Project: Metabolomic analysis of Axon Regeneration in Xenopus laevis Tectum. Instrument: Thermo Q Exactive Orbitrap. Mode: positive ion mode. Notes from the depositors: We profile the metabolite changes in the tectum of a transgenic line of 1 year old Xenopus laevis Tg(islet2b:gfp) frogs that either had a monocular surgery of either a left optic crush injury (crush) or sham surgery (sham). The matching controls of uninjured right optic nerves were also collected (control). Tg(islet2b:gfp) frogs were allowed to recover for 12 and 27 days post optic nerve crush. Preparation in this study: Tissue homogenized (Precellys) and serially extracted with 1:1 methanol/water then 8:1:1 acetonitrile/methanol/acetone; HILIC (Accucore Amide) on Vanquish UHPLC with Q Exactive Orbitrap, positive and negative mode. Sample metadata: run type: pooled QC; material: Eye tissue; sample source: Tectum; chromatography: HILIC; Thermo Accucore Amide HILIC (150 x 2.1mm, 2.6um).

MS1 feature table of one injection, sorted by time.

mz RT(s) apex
355.281 331 9.2e4
366.912 331 8.0e4
453.208 331 6.9e4
87.703 331 5.7e4
87.711 332 8.8e4
789.382 332 8.6e4
789.401 332 8.1e4
87.706 332 7.8e4
256.940 334 4.7e5
362.925 334 3.5e5
278.066 334 3.4e5
308.242 334 3.3e5
271.130 334 3.3e5
88.112 334 3.2e5
254.982 334 2.8e5
69.045 334 2.8e5
318.291 334 2.7e5
85.076 334 2.4e5
305.156 334 2.2e5
324.927 334 2.2e5
310.912 334 2.2e5
300.325 334 2.1e5
360.361 334 2.0e5
100.087 334 1.9e5
378.899 334 1.6e5
257.135 334 1.6e5
289.140 334 1.6e5
134.117 334 1.6e5
458.943 334 1.6e5
230.938 334 1.6e5
167.110 334 1.5e5
80.948 334 1.4e5
425.286 334 1.4e5
460.902 334 1.2e5
789.422 334 1.2e5
84.058 334 1.2e5
190.911 334 1.2e5
87.711 334 1.1e5
244.923 334 1.1e5
641.364 334 1.0e5
137.948 334 9.8e4
338.943 334 9.8e4
187.094 334 9.7e4
123.014 334 9.4e4
284.909 334 8.8e4
256.175 334 8.7e4
496.338 334 8.7e4
228.268 334 8.5e4
270.315 334 8.4e4
321.130 334 7.7e4
270.956 334 7.5e4
277.104 334 7.4e4
352.896 334 7.1e4
597.338 334 6.9e4
553.312 334 6.8e4
169.133 334 6.7e4
115.123 335 4.3e5
146.068 335 2.5e5
124.087 336 1.2e5
87.707 336 9.0e4
87.712 341 5.5e4
358.131 341 3.1e4
116.071 344 4.6e5
100.112 344 3.0e5
81.045 344 2.5e5
106.086 344 2.4e5
95.061 344 2.2e5
182.086 344 1.9e5
146.018 344 1.8e5
97.076 344 1.7e5
87.092 344 1.4e5
123.079 344 1.3e5
106.951 344 1.0e5
179.148 344 8.0e4
268.211 344 6.0e4
80.994 344 5.2e4
96.922 344 5.0e4
115.123 344 4.5e4
82.053 344 4.4e4
91.114 344 3.5e4
189.961 344 3.4e4
284.206 344 3.4e4
315.213 344 3.4e4
251.204 344 3.4e4
732.551 344 3.1e4
210.050 344 2.9e4
118.086 345 1.3e5
271.130 345 1.2e5
256.940 345 1.1e5
196.144 345 8.0e4
97.040 345 7.6e4
88.112 345 6.6e4
141.138 345 6.0e4
641.364 345 4.5e4
254.982 345 4.3e4
163.001 345 3.8e4
227.954 345 2.8e4
243.120 345 2.8e4
355.281 345 2.7e4
87.713 346 2.5e4
